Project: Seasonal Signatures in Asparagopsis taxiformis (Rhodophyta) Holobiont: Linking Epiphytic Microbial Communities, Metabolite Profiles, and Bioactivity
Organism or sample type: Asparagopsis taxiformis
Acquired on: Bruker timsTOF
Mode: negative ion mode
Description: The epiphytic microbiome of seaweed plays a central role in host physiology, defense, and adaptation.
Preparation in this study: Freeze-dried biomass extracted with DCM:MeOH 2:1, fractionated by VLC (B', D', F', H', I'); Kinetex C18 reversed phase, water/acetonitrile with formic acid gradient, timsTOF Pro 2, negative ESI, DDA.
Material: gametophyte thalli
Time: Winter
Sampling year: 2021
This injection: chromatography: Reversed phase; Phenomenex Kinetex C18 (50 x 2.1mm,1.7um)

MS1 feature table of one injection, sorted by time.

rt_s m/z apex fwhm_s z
273 434.844 1.5e3 57 -
274 438.730 2.9e3 12 -
274 506.591 1.3e3 5 -
274 160.922 1.3e3 6 -
275 172.843 1.3e3 5 -
276 440.728 2.8e3 12 -
279 364.731 2.9e3 14 -
280 380.745 1.4e3 11 -
280 262.907 1.3e3 14 -
282 366.729 2.7e3 13 -
283 562.666 4.0e3 14 -
283 564.663 3.1e3 12 -
283 160.922 1.4e3 8 -
285 144.965 1.6e3 162 -
285 378.747 1.5e3 9 -
286 560.668 2.6e3 15 1
286 182.989 1.5e3 10 -
288 522.686 2.4e3 13 -
289 526.682 2.0e3 15 -
289 138.875 1.1e3 16 -
292 324.727 2.2e3 15 -
296 359.870 4.0e3 11 -
296 498.686 2.3e3 22 -
296 357.872 2.2e3 9 -
296 342.902 1.5e3 8 -
296 244.907 1.3e3 13 -
298 412.685 2.9e3 17 -
298 361.868 2.7e3 8 -
298 502.682 1.9e3 20 -
299 500.684 2.7e3 32 -
299 150.002 2.2e3 7 -
300 458.673 1.5e3 7 -
302 460.671 2.5e3 8 -
303 154.124 2.4e3 6 -
303 420.693 2.0e3 37 -
303 142.917 2.0e3 50 -
303 398.810 1.3e3 19 -
305 562.600 3.3e3 12 -
305 482.673 1.9e3 12 -
305 566.595 1.8e3 6 -
305 330.841 1.6e3 16 -
305 341.926 1.0e3 7 -
306 564.598 3.2e3 12 -
306 439.863 2.2e3 22 -
306 419.855 1.6e3 16 -
306 441.861 1.3e3 13 -
306 160.922 1.3e3 26 -
308 618.591 3.5e3 24 -
308 140.919 1.7e3 59 -
308 226.874 1.4e3 19 -
308 332.839 1.4e3 20 -
309 421.853 3.4e3 26 -
309 423.851 1.7e3 17 -
309 224.876 1.4e3 32 -
309 396.812 1.3e3 25 -
311 299.045 2.1e3 30 -
311 638.752 2.0e3 6 -
311 640.751 1.5e3 6 -
311 182.989 1.2e3 12 -
312 230.831 3.6e3 31 -
312 118.911 2.3e3 104 -
312 379.041 1.9e3 7 -
312 162.920 1.3e3 15 -
315 479.745 3.3e3 19 -
315 120.909 2.1e3 117 -
315 290.848 1.4e3 28 -
315 392.682 1.3e3 21 -
317 478.743 4.0e3 22 -
317 388.686 1.8e3 18 -
318 390.684 2.1e3 33 -
318 430.696 2.1e3 25 -
318 241.075 2.0e3 26 -
318 310.758 1.9e3 27 -
320 484.737 3.7e3 26 -
320 432.694 2.6e3 34 -
320 600.580 2.1e3 7 -
320 434.692 2.0e3 33 -
320 308.760 2.0e3 23 -
320 602.579 1.7e3 8 -
320 292.846 1.5e3 33 -
321 620.589 3.4e3 24 -
321 301.052 2.0e3 19 -
321 622.586 2.0e3 20 -
321 616.591 1.9e3 22 -
322 448.646 3.8e3 12 -
322 261.060 3.5e3 29 -
322 537.680 2.3e3 6 -
322 244.875 1.2e3 14 -
323 240.079 3.7e3 33 -
323 538.545 3.2e3 7 -
323 535.683 3.2e3 6 -
323 450.643 3.0e3 9 -
323 221.067 2.9e3 36 -
323 446.648 2.6e3 9 -
325 540.544 3.4e3 6 -
325 636.601 2.6e3 7 -
325 480.175 2.4e3 6 -
326 638.599 3.7e3 7 -
326 424.733 3.2e3 9 -
326 422.736 2.5e3 9 -
326 640.596 2.0e3 6 -
328 355.151 2.6e3 5 -
328 482.674 2.4e3 8 -
328 484.671 1.7e3 5 -
330 460.671 3.4e3 9 -
330 458.673 2.5e3 8 -
330 461.114 1.9e3 5 -
330 598.686 1.3e3 10 -
331 453.824 1.5e3 10 -
331 138.875 1.4e3 13 -
332 412.668 2.7e3 6 -
332 410.670 2.2e3 5 -
332 542.834 2.1e3 7 -
332 422.674 1.6e3 50 -
332 414.667 1.5e3 5 -
335 164.899 1.7e3 74 -
336 564.597 2.2e3 12 -
336 456.659 2.2e3 9 -
336 435.814 1.4e3 14 -
337 500.648 3.9e3 10 -
337 440.680 2.1e3 7 -
337 442.678 2.0e3 7 -
337 444.674 1.7e3 4 -
338 496.652 3.5e3 10 -
338 402.747 2.8e3 17 -
338 562.599 2.2e3 13 -
339 400.749 2.9e3 14 -
339 170.845 2.2e3 54 -
339 178.903 1.3e3 8 -
340 404.663 4.1e3 10 -
340 498.604 3.8e3 7 -
340 500.602 3.7e3 8 -
340 502.600 1.6e3 5 -
341 528.680 2.2e3 9 -
341 434.845 1.7e3 63 -
343 195.139 2.5e3 8 -
343 239.129 2.3e3 7 -
343 698.499 2.0e3 17 -
343 512.683 1.4e3 12 -
344 156.943 1.5e3 31 -
345 588.597 2.5e3 8 -
345 666.490 2.1e3 5 -
345 664.493 1.9e3 7 -
345 252.752 1.3e3 5 -
347 460.655 2.9e3 8 -
347 458.656 2.2e3 10 -
347 404.745 2.0e3 11 -
347 161.100 1.6e3 26 -
348 522.635 3.5e3 7 -
348 526.630 3.0e3 7 -
348 431.047 2.6e3 5 -
348 246.943 1.4e3 18 -
349 172.843 4.3e3 29 -
349 546.591 3.6e3 9 -
349 468.658 3.2e3 8 -
349 174.841 2.3e3 47 -
349 594.578 1.7e3 5 -
351 446.827 3.3e3 6 -
351 448.825 2.9e3 6 -
351 742.505 2.2e3 5 -
351 592.579 2.1e3 5 -
351 548.588 2.1e3 12 -
351 464.801 1.7e3 5 -
351 450.822 1.5e3 9 -
351 580.698 1.5e3 14 -
352 576.679 3.3e3 6 -
352 151.113 2.9e3 6 -
352 740.509 2.3e3 6 -
352 738.509 2.2e3 6 -
352 578.662 2.1e3 15 -
352 618.590 1.7e3 5 -
352 580.661 1.3e3 9 -
353 574.682 1.8e3 5 -
353 440.744 1.0e3 8 -
354 405.811 4.1e3 18 -
354 606.674 4.0e3 9 -
354 604.640 2.6e3 19 -
354 605.641 1.8e3 18 -
355 602.678 3.5e3 12 1
355 610.633 2.6e3 17 -
355 607.640 2.4e3 21 -
355 480.795 1.9e3 6 -
355 702.632 1.9e3 6 -
355 134.895 1.6e3 18 -
355 718.509 1.5e3 13 -
355 486.790 1.5e3 5 -
357 700.635 2.0e3 10 -
358 262.903 1.9e3 23 -
358 500.815 1.5e3 50 -
358 264.899 1.4e3 15 -
358 716.509 1.3e3 6 -
359 100.986 3.2e3 126 -
359 496.812 3.0e3 9 -
359 492.815 3.0e3 7 -
361 522.669 3.4e3 22 -
361 162.960 3.4e3 154 -
361 604.593 3.0e3 24 -
362 602.595 2.8e3 17 -
362 276.800 2.1e3 60 -
362 144.976 2.0e3 41 -
